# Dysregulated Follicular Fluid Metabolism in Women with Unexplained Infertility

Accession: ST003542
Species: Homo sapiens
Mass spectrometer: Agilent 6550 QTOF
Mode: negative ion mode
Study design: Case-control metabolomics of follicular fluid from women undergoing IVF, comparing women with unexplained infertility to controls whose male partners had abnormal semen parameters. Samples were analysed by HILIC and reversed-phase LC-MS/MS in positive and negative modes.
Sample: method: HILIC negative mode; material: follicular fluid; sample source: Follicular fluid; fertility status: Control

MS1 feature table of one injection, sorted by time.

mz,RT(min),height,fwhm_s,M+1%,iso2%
176.997,4.20,7.6e2,30,-,-
239.911,4.20,7.0e2,10,-,-
104.925,4.20,6.4e2,42,-,-
270.953,4.20,6.1e2,12,-,-
226.887,4.21,9.6e2,10,-,-
296.970,4.25,9.8e2,9,-,-
172.976,4.25,8.3e2,33,-,-
247.031,4.25,7.2e2,16,-,-
278.943,4.25,7.1e2,22,-,-
326.991,4.25,6.4e2,16,-,-
123.901,4.25,5.1e2,27,-,-
443.013,4.25,4.3e2,12,-,-
238.084,4.25,3.3e2,10,-,-
189.909,4.30,9.7e2,14,-,-
419.047,4.30,9.6e2,13,-,-
326.901,4.30,8.5e2,18,-,-
340.941,4.30,7.7e2,17,-,-
326.987,4.30,7.4e2,25,-,-
197.940,4.30,6.3e2,12,-,-
328.957,4.30,6.3e2,14,-,-
119.035,4.30,5.6e2,11,-,-
344.988,4.30,5.5e2,16,-,-
185.951,4.30,5.0e2,25,-,-
313.052,4.30,4.7e2,11,-,-
300.926,4.30,4.6e2,17,-,-
392.964,4.30,4.5e2,12,-,-
267.945,4.30,4.4e2,15,-,-
364.994,4.30,3.8e2,17,-,-
332.862,4.30,3.5e2,7,-,-
200.930,4.34,7.9e2,13,-,-
352.983,4.34,7.8e2,15,-,-
229.971,4.34,7.6e2,15,-,-
324.990,4.34,7.0e2,27,-,-
286.890,4.34,6.9e2,23,-,-
101.924,4.34,6.8e2,35,-,-
217.006,4.34,6.1e2,17,-,-
329.956,4.34,6.1e2,17,-,-
234.977,4.34,5.4e2,11,-,-
195.932,4.34,5.1e2,11,-,-
233.946,4.34,4.9e2,18,-,-
236.972,4.34,4.7e2,16,-,-
133.049,4.34,2.9e2,5,-,-
193.944,4.35,8.4e2,20,-,-
276.942,4.35,7.4e2,19,-,-
232.901,4.35,5.6e2,19,-,-
204.019,4.35,5.6e2,10,-,-
288.969,4.35,3.5e2,11,-,-
321.910,4.37,9.3e2,11,-,-
230.906,4.37,7.0e2,11,-,-
323.910,4.37,7.0e2,15,-,-
183.885,4.37,6.8e2,23,-,-
237.003,4.37,5.8e2,21,-,-
228.883,4.37,4.8e2,21,-,-
343.981,4.37,4.6e2,15,-,-
375.019,4.37,4.4e2,14,-,-
167.019,4.37,2.8e2,15,-,-
248.913,4.39,8.8e2,20,-,-
275.090,4.39,7.9e2,24,-,-
230.903,4.39,7.6e2,18,-,-
312.916,4.39,5.4e2,15,-,-
280.941,4.39,4.4e2,13,-,-
346.890,4.39,4.2e2,7,-,-
286.974,4.40,8.2e2,21,-,-
230.982,4.40,5.9e2,12,-,-
436.160,4.40,5.2e2,10,-,-
228.978,4.40,4.7e2,21,-,-
116.928,4.40,4.2e2,14,-,-
222.013,4.40,3.6e2,15,-,-
234.901,4.40,3.0e2,7,-,-
284.891,4.44,5.4e2,18,-,-
207.013,4.44,5.1e2,25,-,-
163.002,4.44,5.1e2,11,-,-
215.883,4.44,5.0e2,12,-,-
216.892,4.44,4.0e2,10,-,-
336.957,4.44,3.8e2,12,-,-
317.058,4.46,8.5e2,27,-,-
175.829,4.46,5.4e2,12,-,-
104.910,4.47,3.6e2,7,-,-
220.844,4.47,3.4e2,13,-,-
200.921,4.51,9.8e2,36,-,-
176.932,4.51,7.5e2,17,-,-
203.798,4.51,3.4e2,12,-,-
202.916,4.55,4.6e2,19,-,-
314.882,4.55,3.0e2,13,-,-
159.101,4.56,6.3e2,18,-,-
211.001,4.56,6.0e2,19,-,-
164.956,4.58,5.8e2,73,-,-
104.927,4.58,4.3e2,19,-,-
179.055,4.60,8.6e2,13,-,-
235.925,4.60,4.5e2,26,-,-
145.927,4.61,8.9e2,7,-,-
200.806,4.61,7.8e2,24,-,-
161.845,4.61,4.3e2,11,-,-
258.817,4.61,3.0e2,7,-,-
206.985,4.65,3.9e2,10,-,-
148.949,4.65,3.8e2,14,-,-
312.875,4.65,3.1e2,14,-,-
138.864,4.67,6.9e2,19,-,-
136.911,4.67,3.9e2,15,-,-
188.865,4.72,6.3e2,10,-,-
208.985,4.72,6.2e2,19,-,-
162.020,4.72,5.5e2,25,-,-
100.913,4.72,4.5e2,21,-,-
363.053,4.72,3.6e2,13,-,-
164.897,4.74,7.8e2,11,-,-
158.927,4.74,6.4e2,37,-,-
141.868,4.74,5.4e2,45,-,-
160.899,4.75,7.0e2,119,-,-
274.824,4.75,3.6e2,26,-,-
152.903,4.75,3.6e2,58,-,-
200.059,4.77,8.2e2,15,-,-
129.035,4.77,5.5e2,14,-,-
294.837,4.77,4.4e2,11,-,-
232.996,4.81,6.4e2,15,-,-
222.971,4.81,4.7e2,13,-,-
166.832,4.81,4.4e2,37,-,-
214.076,4.81,4.4e2,9,-,-
127.002,4.81,4.3e2,32,-,-
222.842,4.81,4.0e2,31,-,-
169.834,4.81,3.8e2,28,-,-
200.924,4.83,7.9e2,10,-,-
166.923,4.83,6.2e2,73,-,-
116.928,4.83,4.1e2,37,-,-
237.091,4.83,3.9e2,20,-,-
144.903,4.83,3.5e2,16,-,-
183.913,4.83,3.3e2,12,-,-
227.903,4.86,5.8e2,10,-,-
121.029,4.86,4.2e2,20,-,-
137.023,4.86,4.2e2,32,-,-
229.903,4.86,3.2e2,13,-,-
165.037,4.90,5.9e2,15,-,-
163.841,4.90,4.4e2,20,-,-
216.810,4.90,3.6e2,16,-,-
312.884,4.90,3.5e2,8,-,-
162.019,4.92,5.8e2,4,-,-
171.017,4.92,4.4e2,16,-,-
114.989,4.92,4.3e2,8,-,-
112.985,4.94,8.2e2,55,-,-
160.901,4.94,6.8e2,25,-,-
112.939,4.94,6.6e2,94,-,-
158.924,4.94,6.3e2,18,-,-
196.894,4.94,5.5e2,80,-,-
220.846,4.94,4.5e2,26,-,-
177.021,4.94,3.9e2,15,-,-
179.842,4.94,2.8e2,10,-,-
125.024,4.95,6.6e2,33,-,-
203.798,4.95,5.1e2,35,-,-
184.851,4.95,3.3e2,17,-,-
152.978,4.97,7.8e2,24,-,-
180.900,4.97,4.7e2,42,-,-
144.869,4.97,3.8e2,7,-,-
208.914,4.99,5.1e2,18,-,-
220.808,4.99,4.9e2,34,-,-
102.911,4.99,4.6e2,24,-,-
230.837,4.99,3.5e2,12,-,-
204.890,5.03,7.3e2,45,-,-
121.029,5.07,6.5e2,52,-,-
162.896,5.07,5.5e2,30,-,-
102.948,5.11,8.7e2,67,-,-
167.836,5.11,3.0e2,12,-,-
161.844,5.13,6.1e2,20,-,-
161.948,5.13,5.2e2,79,-,-
210.999,5.14,6.3e2,56,-,-
166.834,5.16,6.8e2,13,-,-
175.959,5.16,4.9e2,32,-,-
293.879,5.16,4.1e2,38,-,-
235.926,5.16,4.0e2,11,-,-
144.902,5.16,3.7e2,15,-,-
236.758,5.18,7.9e2,100,-,-
205.840,5.18,5.6e2,29,-,-
158.927,5.21,7.4e2,25,-,-
216.929,5.21,5.6e2,35,-,-
194.947,5.21,4.9e2,23,-,-
114.938,5.25,6.6e2,81,-,-
156.928,5.30,8.4e2,26,-,-
204.885,5.30,5.0e2,9,-,-
220.847,5.30,4.2e2,25,-,-
207.836,5.32,7.0e2,47,-,-
190.891,5.32,4.8e2,7,-,-
171.018,5.33,5.3e2,17,-,-
170.988,5.35,3.9e2,20,-,-
163.003,5.35,3.3e2,16,-,-
203.797,5.37,3.7e2,32,-,-
271.913,5.37,3.4e2,16,-,-
217.849,5.37,3.3e2,12,-,-
198.921,5.38,8.8e2,38,-,-
138.860,5.38,8.6e2,76,-,-
298.977,5.38,4.2e2,19,-,-
127.039,5.42,9.1e2,16,-,-
220.806,5.42,3.7e2,12,-,-
124.891,5.47,6.3e2,48,-,-
215.072,5.47,2.9e2,9,-,-
158.924,5.51,5.9e2,22,-,-
220.843,5.51,4.9e2,21,-,-
162.895,5.53,4.6e2,25,-,-
104.910,5.53,4.0e2,32,-,-
146.934,5.56,9.6e2,22,-,-
208.916,5.56,3.2e2,11,-,-
196.811,5.58,8.1e2,81,-,-
146.961,5.58,4.8e2,47,-,-
